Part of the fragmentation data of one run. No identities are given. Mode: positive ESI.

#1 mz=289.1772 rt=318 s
83.0344 [0.04], 113.0956 [0.05], 134.1148 [0.04], 140.1084 [0.04], 144.0988 [0.04], 145.1039 [0.04], 156.0878 [0.04], 161.1964 [0.05], 165.0856 [0.04], 185.0865 [0.04], 199.9120 [0.04], 203.0448 [0.05], 214.0197 [0.06], 215.1772 [0.04], 217.0995 [0.04], 217.9831 [0.03], 220.9373 [0.05], 247.9279 [0.05], 253.2202 [0.04], 265.1097 [0.04], 269.1888 [0.05], 273.2193 [0.16], 286.3050 [0.04], 287.0734 [0.04], 287.1155 [0.08], 287.1667 [0.09], 287.3143 [0.05], 289.1776 [1.00]

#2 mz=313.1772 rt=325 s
76.9916 [0.03], 124.0058 [0.03], 147.8790 [0.02], 151.1057 [0.02], 172.8935 [0.02], 186.1034 [0.02], 186.8998 [0.03], 188.0525 [0.02], 203.1075 [0.02], 217.1144 [0.03], 232.1490 [0.02], 237.1488 [0.02], 237.8880 [0.03], 239.0866 [0.03], 248.1037 [0.02], 251.1002 [0.03], 257.1057 [0.02], 273.9282 [0.03], 276.7551 [0.03], 276.9402 [0.03], 288.1537 [0.02], 295.1861 [0.02], 311.0335 [0.04], 311.0932 [0.02], 311.1611 [0.02], 311.1985 [0.02], 311.2512 [0.03], 313.1766 [1.00]

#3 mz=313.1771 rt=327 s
97.0676 [0.03], 107.9696 [0.03], 138.9423 [0.03], 139.1066 [0.04], 147.1102 [0.03], 158.9603 [0.03], 161.0978 [0.03], 174.1464 [0.03], 174.8931 [0.03], 179.0924 [0.03], 181.0848 [0.03], 182.0449 [0.04], 189.0470 [0.04], 193.0495 [0.03], 195.9611 [0.03], 200.0667 [0.03], 209.9369 [0.03], 225.0714 [0.03], 230.8950 [0.03], 231.0311 [0.03], 234.9469 [0.03], 250.9264 [0.03], 265.1064 [0.03], 268.1710 [0.03], 271.1614 [0.05], 295.2097 [0.03], 311.1693 [0.03], 313.1772 [1.00]

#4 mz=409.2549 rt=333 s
121.0998 [0.03], 135.0849 [0.03], 158.9640 [0.03], 194.1299 [0.04], 252.9930 [0.06], 274.1195 [0.03], 279.1536 [0.17], 280.1682 [0.07], 281.1775 [0.06], 282.1818 [0.04], 301.0348 [0.03], 311.9049 [0.03], 327.0328 [0.03], 329.1850 [0.03], 346.8532 [0.03], 347.0274 [0.03], 352.0469 [0.03], 353.9539 [0.03], 365.0022 [0.03], 368.7686 [0.03], 370.2721 [0.03], 370.8391 [0.03], 388.2863 [0.03], 389.6641 [0.03], 406.2542 [0.03], 407.1898 [0.05], 407.2764 [0.03], 409.2566 [1.00]

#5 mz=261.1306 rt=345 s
95.0894 [0.06], 107.9654 [0.06], 109.0601 [0.07], 109.1037 [0.06], 121.1004 [0.07], 134.9528 [0.06], 136.9763 [0.06], 175.9052 [0.08], 183.0505 [0.10], 187.0547 [0.06], 189.1687 [0.07], 192.9831 [0.06], 200.0470 [0.06], 211.9922 [0.09], 217.1522 [0.06], 219.0922 [0.06], 224.0305 [0.06], 228.9455 [0.11], 236.9799 [0.07], 240.0227 [0.07], 245.8077 [0.09], 247.0042 [0.06], 247.1700 [0.06], 257.1851 [0.06], 258.2746 [0.06], 259.1111 [0.06], 259.2808 [0.29], 261.1306 [1.00]

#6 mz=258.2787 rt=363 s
89.0895 [0.05], 119.0888 [0.04], 142.9568 [0.04], 143.9579 [0.05], 147.1176 [0.06], 153.1184 [0.05], 161.1275 [0.06], 165.1292 [0.05], 179.9657 [0.05], 180.9832 [0.06], 181.9510 [0.04], 187.0848 [0.06], 189.0827 [0.04], 199.0351 [0.04], 207.1779 [0.04], 214.9211 [0.05], 215.1510 [0.05], 217.9480 [0.05], 219.0924 [0.04], 219.1690 [0.05], 219.9948 [0.04], 225.0238 [0.05], 238.1703 [0.05], 239.2312 [0.04], 256.1459 [0.06], 256.2593 [0.05], 256.3003 [0.42], 258.2794 [1.00]

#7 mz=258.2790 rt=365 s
100.8669 [0.04], 135.0847 [0.06], 139.1114 [0.04], 142.0563 [0.05], 151.9508 [0.05], 163.9599 [0.04], 165.0678 [0.05], 165.1727 [0.05], 169.0783 [0.06], 173.9155 [0.06], 179.9648 [0.06], 187.1065 [0.05], 187.1447 [0.06], 189.1566 [0.04], 199.0491 [0.05], 199.1502 [0.04], 204.0984 [0.06], 207.1714 [0.09], 214.0257 [0.06], 220.1749 [0.05], 256.1140 [0.05], 256.2652 [0.12], 256.2995 [0.44], 258.2788 [1.00]

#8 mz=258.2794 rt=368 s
107.0884 [0.07], 127.0403 [0.06], 133.1003 [0.08], 139.1160 [0.06], 143.9961 [0.05], 147.1296 [0.06], 162.1048 [0.06], 172.0909 [0.05], 175.1459 [0.06], 179.9644 [0.06], 187.0030 [0.06], 189.1743 [0.06], 190.0911 [0.05], 196.1200 [0.07], 217.9332 [0.05], 224.0068 [0.06], 225.1043 [0.06], 225.1640 [0.07], 229.1655 [0.05], 229.1956 [0.06], 230.8860 [0.08], 236.1260 [0.08], 239.1449 [0.06], 241.0600 [0.07], 241.1805 [0.05], 256.2661 [0.10], 256.3014 [0.35], 258.2786 [1.00]

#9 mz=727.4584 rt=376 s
158.9678 [0.06], 199.0883 [0.05], 230.9343 [0.05], 258.9276 [0.06], 313.1638 [0.05], 315.1922 [0.06], 335.0892 [0.07], 361.1825 [0.05], 399.2167 [0.06], 413.2397 [0.05], 454.7809 [0.06], 456.0849 [0.05], 471.1644 [0.06], 503.8580 [0.05], 561.1110 [0.05], 562.8094 [0.06], 579.8010 [0.07], 614.7593 [0.07], 663.9875 [0.05], 684.9615 [0.05], 724.5220 [0.04], 725.2379 [0.05], 727.4576 [1.00]

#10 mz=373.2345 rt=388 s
118.0506 [0.07], 169.1895 [0.09], 175.0326 [0.08], 223.1675 [0.09], 228.7378 [0.14], 273.1116 [0.10], 288.9614 [0.11], 293.2092 [0.07], 306.1735 [0.07], 307.2365 [0.08], 315.1960 [0.08], 321.0956 [0.08], 339.0941 [0.07], 345.2346 [0.08], 353.6537 [0.08], 355.3887 [0.09], 371.1621 [0.10], 371.2142 [0.05], 371.2777 [0.10], 373.2346 [1.00]

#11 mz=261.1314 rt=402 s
95.0836 [0.05], 112.0861 [0.05], 119.0843 [0.06], 132.9808 [0.06], 133.0772 [0.08], 147.0353 [0.06], 162.9699 [0.05], 180.9668 [0.05], 181.0525 [0.07], 194.9358 [0.06], 197.1329 [0.06], 200.1088 [0.06], 206.9914 [0.05], 212.9175 [0.08], 221.9915 [0.06], 227.9136 [0.05], 231.0945 [0.07], 238.9490 [0.06], 239.1046 [0.07], 245.1371 [0.07], 246.1509 [0.05], 247.0416 [0.07], 258.2755 [0.05], 259.0841 [0.06], 259.1140 [0.14], 259.2109 [0.06], 259.2844 [0.28], 261.1309 [1.00]

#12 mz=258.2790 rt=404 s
95.0894 [0.09], 133.0933 [0.08], 133.1140 [0.06], 135.0567 [0.07], 145.0990 [0.07], 151.1494 [0.08], 167.0809 [0.09], 179.1162 [0.08], 179.1402 [0.06], 179.9669 [0.06], 207.1780 [0.07], 212.9843 [0.07], 215.1098 [0.07], 215.2062 [0.07], 217.0319 [0.06], 239.1447 [0.06], 240.2601 [0.06], 243.0794 [0.05], 245.1122 [0.07], 256.1105 [0.07], 256.1837 [0.07], 256.2568 [0.08], 256.3207 [0.07], 258.2788 [1.00]

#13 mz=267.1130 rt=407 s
107.0861 [0.54], 123.1183 [0.56], 127.9682 [0.71], 151.1101 [0.46], 154.8938 [0.81], 162.9672 [0.54], 166.9213 [0.65], 177.0895 [0.77], 179.1027 [0.49], 179.1800 [0.71], 183.0341 [0.65], 186.9863 [0.54], 188.0929 [0.51], 193.0436 [0.51], 197.0181 [0.47], 197.1355 [0.54], 199.1048 [0.65], 215.1709 [0.49], 220.0769 [0.94], 224.9128 [0.54], 233.0741 [0.64], 247.1674 [1.00], 247.2385 [0.51], 265.1319 [0.73], 265.1776 [0.62], 265.2323 [0.53], 265.2583 [0.47], 267.1102 [1.00]

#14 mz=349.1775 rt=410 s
109.1038 [0.06], 121.0011 [0.05], 124.9828 [0.06], 135.0476 [0.05], 139.1043 [0.05], 144.0773 [0.05], 176.0823 [0.05], 177.1296 [0.05], 178.0473 [0.05], 199.9346 [0.05], 210.9996 [0.05], 241.1991 [0.05], 249.1768 [0.06], 259.2064 [0.07], 266.1543 [0.05], 267.1194 [0.05], 274.1554 [0.05], 275.1548 [0.05], 290.9525 [0.05], 293.1378 [0.05], 294.2087 [0.06], 300.1993 [0.05], 305.2078 [0.17], 306.0343 [0.06], 306.2199 [0.05], 333.2412 [0.06], 347.1855 [0.07], 349.1794 [1.00]

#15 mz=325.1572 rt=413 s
133.0956 [0.01], 147.0895 [0.01], 150.0527 [0.01], 171.0646 [0.01], 172.0657 [0.01], 173.0595 [0.01], 180.0682 [0.01], 207.2348 [0.01], 211.1756 [0.01], 223.0870 [0.01], 225.1252 [0.01], 230.9583 [0.01], 257.1977 [0.01], 259.1643 [0.01], 261.9271 [0.01], 263.2687 [0.01], 263.9020 [0.01], 282.0790 [0.01], 283.0848 [0.01], 285.2772 [0.01], 286.2932 [0.01], 300.0881 [0.01], 323.0919 [0.01], 325.1575 [1.00]

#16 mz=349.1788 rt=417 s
132.0874 [0.08], 137.1255 [0.08], 145.0992 [0.09], 150.0505 [0.08], 152.9854 [0.09], 163.1175 [0.09], 193.0827 [0.11], 217.9244 [0.08], 218.1742 [0.09], 227.1957 [0.09], 265.2329 [0.08], 277.1159 [0.08], 281.2494 [0.09], 287.1930 [0.13], 288.9219 [0.15], 305.1923 [0.09], 308.0430 [0.08], 310.1809 [0.09], 311.2720 [0.08], 317.7451 [0.09], 324.0948 [0.08], 333.2532 [0.10], 338.9769 [0.08], 341.1202 [0.13], 346.1672 [0.09], 347.1339 [0.19], 347.2216 [0.12], 349.1790 [1.00]

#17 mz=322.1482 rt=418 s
103.0620 [0.41], 105.0693 [1.00], 106.0719 [0.65], 132.0394 [0.61], 137.1069 [0.24], 141.0455 [0.35], 147.0741 [0.27], 148.0847 [0.35], 150.0473 [0.58], 151.0737 [0.25], 156.1376 [0.35], 159.0558 [0.27], 171.0657 [0.65], 172.0674 [0.35], 173.0609 [0.37], 180.0693 [0.68], 225.1254 [0.25], 225.1640 [0.33], 226.1304 [0.33], 253.0939 [0.30], 265.1292 [0.30], 265.1584 [0.27], 281.2494 [0.28], 283.1197 [0.39], 285.2756 [0.27], 303.1734 [0.34], 320.1992 [0.50], 322.1496 [0.78]

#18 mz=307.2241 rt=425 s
95.0866 [0.10], 107.0862 [0.08], 118.0852 [0.10], 125.0939 [0.09], 135.1238 [0.10], 149.1331 [0.16], 150.1382 [0.09], 185.1297 [0.07], 202.8604 [0.09], 203.1780 [0.08], 207.1691 [0.07], 210.7884 [0.07], 215.1770 [0.07], 220.9342 [0.08], 234.1147 [0.08], 242.9215 [0.09], 245.1279 [0.09], 247.0831 [0.08], 247.1261 [0.08], 260.2165 [0.08], 267.1973 [0.07], 268.1021 [0.10], 277.0958 [0.10], 298.6837 [0.09], 305.1582 [1.00], 305.2094 [0.09], 305.2448 [0.21], 307.2233 [0.54]

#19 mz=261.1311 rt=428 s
92.0555 [0.07], 113.0872 [0.09], 122.0564 [0.08], 130.0867 [0.07], 134.0480 [0.08], 137.1162 [0.08], 175.9687 [0.07], 182.9456 [0.08], 183.0667 [0.10], 184.1374 [0.07], 186.0761 [0.09], 194.0907 [0.12], 199.1136 [0.10], 204.9266 [0.07], 206.9143 [0.07], 218.9185 [0.07], 219.1276 [0.11], 241.9693 [0.08], 243.2123 [0.09], 258.2721 [0.09], 259.0763 [0.23], 259.1146 [0.14], 259.2809 [0.20], 261.1329 [1.00]

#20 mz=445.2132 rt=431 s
116.0546 [0.08], 135.0846 [0.07], 199.1192 [0.07], 203.7658 [0.08], 226.9684 [0.08], 234.0844 [0.08], 272.1061 [0.08], 288.9248 [0.12], 291.1375 [0.08], 300.1336 [0.08], 328.1236 [0.07], 335.4099 [0.08], 340.1436 [1.00], 340.1970 [0.09], 341.1488 [0.37], 342.1571 [0.12], 356.1120 [0.09], 383.9290 [0.08], 398.7874 [0.09], 401.0245 [0.13], 402.1688 [0.08], 403.0172 [0.17], 408.0291 [0.11], 411.1789 [0.08], 421.0309 [0.08], 441.2757 [0.09], 443.2599 [0.11], 443.3304 [0.15]

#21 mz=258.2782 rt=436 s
76.9793 [0.06], 94.0076 [0.06], 117.0924 [0.05], 135.0753 [0.05], 135.1169 [0.06], 147.1199 [0.05], 157.1031 [0.05], 159.9706 [0.05], 161.1053 [0.07], 163.1123 [0.06], 165.1290 [0.06], 175.1113 [0.12], 180.0978 [0.06], 183.1222 [0.10], 186.1063 [0.06], 189.1646 [0.13], 197.2252 [0.06], 199.1416 [0.05], 200.9883 [0.05], 201.1209 [0.05], 202.9881 [0.06], 205.1288 [0.06], 215.1742 [0.07], 233.0988 [0.07], 235.9791 [0.06], 243.0788 [0.05], 256.2684 [0.17], 258.2789 [1.00]

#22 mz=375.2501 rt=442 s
130.9414 [0.09], 168.0986 [0.08], 171.1286 [0.07], 218.0915 [0.09], 219.0979 [0.07], 219.1745 [0.07], 240.9082 [0.11], 299.1479 [0.08], 320.8492 [0.07], 347.2566 [0.05], 373.1256 [0.08], 373.2025 [0.07], 373.2307 [0.07], 373.2756 [0.12], 375.2493 [1.00]

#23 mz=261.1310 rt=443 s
107.9697 [0.06], 119.0865 [0.06], 124.0122 [0.07], 136.0624 [0.08], 139.0502 [0.07], 163.1148 [0.06], 175.1115 [0.07], 177.0208 [0.06], 178.9858 [0.06], 180.9482 [0.08], 181.1195 [0.06], 183.0666 [0.06], 189.1242 [0.24], 190.1328 [0.07], 206.0762 [0.07], 211.0543 [0.07], 214.0079 [0.10], 223.1019 [0.07], 228.9304 [0.07], 234.0538 [0.06], 237.0932 [0.08], 241.1494 [0.07], 242.9484 [0.08], 243.1718 [0.07], 258.2873 [0.07], 259.2061 [0.08], 259.2838 [0.31], 261.1320 [1.00]

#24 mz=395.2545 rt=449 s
135.0532 [0.09], 140.0517 [0.10], 149.0209 [0.09], 149.0951 [0.08], 157.0988 [0.10], 161.1003 [0.09], 163.0080 [0.09], 192.9381 [0.10], 193.1600 [0.11], 209.1014 [0.09], 210.1849 [0.08], 223.0782 [0.09], 223.1465 [0.08], 288.0417 [0.10], 309.8863 [0.08], 320.2315 [0.11], 331.2347 [0.08], 333.2444 [0.09], 354.2076 [0.13], 360.8496 [0.08], 362.2460 [0.09], 367.9272 [0.08], 369.2570 [0.12], 370.6618 [0.08], 375.1970 [0.10], 377.3280 [0.08], 393.2060 [0.57], 395.2574 [1.00]

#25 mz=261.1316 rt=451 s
109.0610 [0.06], 109.1006 [0.06], 119.0863 [0.11], 123.1161 [0.12], 129.0739 [0.06], 131.0851 [0.09], 133.1009 [0.13], 135.0773 [0.13], 147.1228 [0.06], 149.0428 [0.06], 149.1303 [0.05], 157.0995 [0.09], 159.1168 [0.14], 162.1326 [0.09], 162.9750 [0.10], 175.1474 [0.36], 185.1308 [0.09], 193.1545 [0.06], 201.1696 [0.22], 203.1453 [0.14], 213.1586 [0.10], 214.1710 [0.06], 217.1522 [0.05], 242.1946 [0.06], 259.1233 [0.10], 259.2043 [0.33], 259.2816 [0.17], 261.1297 [1.00]

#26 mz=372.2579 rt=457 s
181.1197 [0.14], 186.1304 [0.14], 206.0135 [0.14], 235.1178 [0.13], 243.0168 [0.14], 269.0354 [0.17], 269.1627 [0.14], 281.8972 [0.14], 285.8540 [0.13], 288.9209 [0.15], 305.1296 [0.23], 313.9286 [0.13], 324.1198 [0.13], 325.2172 [0.13], 344.2369 [0.16], 354.3390 [0.14], 369.2323 [0.16], 369.2840 [0.14], 370.2727 [0.16], 370.3020 [0.18], 370.4131 [0.13], 372.2554 [1.00]

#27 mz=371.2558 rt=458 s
118.9714 [0.04], 122.0563 [0.04], 137.1115 [0.04], 145.0583 [0.04], 153.0542 [0.04], 158.9603 [0.04], 201.1660 [0.05], 202.1298 [0.05], 252.9069 [0.04], 265.2554 [0.06], 269.1887 [0.04], 286.2881 [0.05], 288.9189 [0.04], 290.8895 [0.05], 292.2455 [0.04], 295.2677 [0.05], 302.8912 [0.06], 303.1441 [0.05], 309.1790 [0.04], 309.2140 [0.04], 336.6502 [0.05], 339.1709 [0.06], 346.2484 [0.05], 368.2259 [0.06], 369.1461 [0.04], 369.2606 [0.13], 369.4241 [0.05], 371.2548 [1.00]

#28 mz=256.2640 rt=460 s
111.0791 [0.03], 133.1025 [0.02], 137.1324 [0.03], 146.0692 [0.02], 154.0505 [0.03], 172.1743 [0.02], 173.0843 [0.03], 174.1490 [0.03], 176.1640 [0.02], 185.9973 [0.03], 189.0196 [0.03], 189.9785 [0.02], 193.8106 [0.02], 196.9709 [0.02], 197.0184 [0.02], 199.1388 [0.02], 201.1350 [0.02], 206.1105 [0.03], 209.1561 [0.02], 214.9173 [0.02], 215.2073 [0.02], 223.1347 [0.02], 233.0684 [0.02], 237.0994 [0.02], 240.1522 [0.02], 243.0539 [0.02], 247.8776 [0.02], 256.2627 [1.00]

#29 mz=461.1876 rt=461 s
95.0836 [0.11], 137.0998 [0.08], 153.0492 [0.09], 211.0427 [0.09], 219.1010 [0.12], 241.1803 [0.10], 252.1068 [0.09], 263.1688 [0.13], 280.0988 [0.09], 287.1474 [0.10], 318.6785 [0.10], 340.2236 [0.10], 386.2331 [0.09], 403.2669 [0.12], 425.7533 [0.09], 428.7275 [0.09], 438.1955 [0.09], 443.1043 [0.09], 443.1713 [0.73], 444.1754 [0.19], 445.1786 [0.10], 446.1764 [0.12], 450.2339 [0.10], 452.7924 [0.11], 457.3111 [0.09], 459.1966 [0.17], 459.3105 [0.21], 461.1880 [1.00]

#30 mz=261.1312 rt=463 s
107.9736 [0.08], 123.1118 [0.08], 133.0589 [0.09], 160.9891 [0.10], 161.1356 [0.06], 171.1182 [0.06], 185.9809 [0.10], 187.0818 [0.07], 189.1645 [0.09], 191.1075 [0.07], 219.9177 [0.07], 220.9348 [0.07], 221.9322 [0.08], 222.1071 [0.06], 222.1783 [0.07], 237.0349 [0.09], 257.0445 [0.07], 258.2763 [0.07], 259.0816 [0.08], 259.2061 [0.14], 259.2821 [0.16], 261.1294 [1.00]

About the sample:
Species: Cyanobacteria
Mass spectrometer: maXis
Study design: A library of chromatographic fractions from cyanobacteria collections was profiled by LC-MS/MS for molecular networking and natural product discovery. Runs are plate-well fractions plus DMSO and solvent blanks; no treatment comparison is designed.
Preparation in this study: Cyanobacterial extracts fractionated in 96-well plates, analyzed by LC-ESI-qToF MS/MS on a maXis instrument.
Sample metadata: method: LC-ESI-qToF MS/MS, maXis
Data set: Cyanobacteria
